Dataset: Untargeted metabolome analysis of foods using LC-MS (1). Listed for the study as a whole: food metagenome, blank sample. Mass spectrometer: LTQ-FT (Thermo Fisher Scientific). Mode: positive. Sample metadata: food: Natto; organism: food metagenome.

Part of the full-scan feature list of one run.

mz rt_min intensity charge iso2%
613.836 33.58 4.7e5 - -
731.345 33.58 2.9e5 1 -
1163.509 33.58 2.3e5 1 -
922.392 33.58 1.9e5 1 -
513.304 33.60 3.0e5 - -
584.152 33.62 4.9e5 1 -
429.271 33.62 4.8e5 - -
937.443 33.62 2.7e5 1 -
496.253 33.65 4.7e5 3 -
795.353 33.65 4.4e5 1 -
525.759 33.65 3.5e5 2 -
743.874 33.65 3.0e5 2 -
917.557 33.65 3.0e5 - -
416.250 33.65 2.8e5 - -
259.165 33.65 2.3e5 - -
424.974 33.65 2.3e5 - -
655.290 33.65 2.2e5 - -
527.319 33.67 5.2e5 1 -
1078.511 33.67 4.1e5 - -
320.160 33.67 4.0e5 - -
690.534 33.67 3.3e5 - -
539.758 33.69 5.6e5 2 -
424.968 33.69 2.5e5 - -
1104.865 33.69 1.9e5 - -
513.761 33.71 5.0e5 2 -
743.467 33.71 3.7e5 1 -
871.490 33.71 2.8e5 - -
653.678 33.71 2.7e5 3 -
564.271 33.71 2.7e5 - -
1127.537 33.71 2.6e5 - -
372.237 33.74 4.3e5 2 -
789.224 33.74 3.1e5 - -
490.761 33.74 2.9e5 - -
601.320 33.74 2.8e5 - -
690.572 33.76 4.4e5 - -
613.846 33.76 4.0e5 - -
844.407 33.76 3.8e5 - -
633.309 33.76 1.9e5 - -
402.260 33.78 5.5e5 1 -
1128.519 33.78 5.3e5 1 -
409.219 33.78 5.2e5 - -
474.256 33.78 5.2e5 1 -
444.282 33.78 4.7e5 1 -
544.262 33.78 4.0e5 - -
1073.515 33.78 2.5e5 1 -
366.166 33.78 2.2e5 - -
506.261 33.78 2.2e5 - -
817.432 33.78 2.2e5 - -
549.295 33.78 1.9e5 - -
236.128 33.80 5.4e5 - -
564.763 33.80 4.1e5 2 -
490.511 33.80 3.1e5 - -
803.391 33.80 3.0e5 - -
1381.108 33.80 2.3e5 - -
600.278 33.80 2.2e5 - -
545.257 33.82 7.1e5 1 -
424.977 33.82 2.6e5 - -
902.414 33.82 2.6e5 1 -
523.804 33.82 2.0e5 2 -
552.445 33.85 3.0e5 - -
302.207 33.85 3.0e5 - -
334.176 33.85 3.0e5 - -
628.368 33.85 2.8e5 - -
709.335 33.85 2.4e5 - -
798.353 33.85 1.9e5 - -
690.557 33.87 4.6e5 - -
300.192 33.89 5.8e5 1 -
560.329 33.89 4.7e5 1 -
552.231 33.89 4.6e5 1 -
453.235 33.89 2.9e5 - -
675.331 33.89 2.9e5 1 -
481.230 33.89 2.5e5 - -
316.223 33.89 2.4e5 - -
534.012 33.89 2.1e5 - -
374.229 33.89 2.1e5 - -
637.823 33.89 2.0e5 2 -
302.208 33.92 3.6e5 - -
476.017 33.92 3.2e5 - -
424.987 33.92 2.8e5 - -
643.305 33.92 2.0e5 - -
599.340 33.94 6.9e5 - -
613.864 33.94 5.3e5 - -
959.433 33.94 3.2e5 1 -
331.703 33.94 3.1e5 2 -
394.625 33.96 2.5e5 - -
475.766 33.96 2.2e5 2 -
1236.561 33.98 3.6e5 1 -
479.717 33.98 3.2e5 2 -
533.254 33.98 2.5e5 1 -
738.416 34.01 4.3e5 1 -
602.315 34.01 2.1e5 1 -
610.664 34.01 2.1e5 3 -
345.213 34.01 1.9e5 - -
616.330 34.01 1.9e5 - -
506.261 34.03 6.3e5 1 -
613.870 34.03 4.4e5 - -
369.711 34.03 3.8e5 2 -
778.382 34.03 3.7e5 - -
359.229 34.03 3.1e5 - -
711.683 34.03 2.9e5 - -
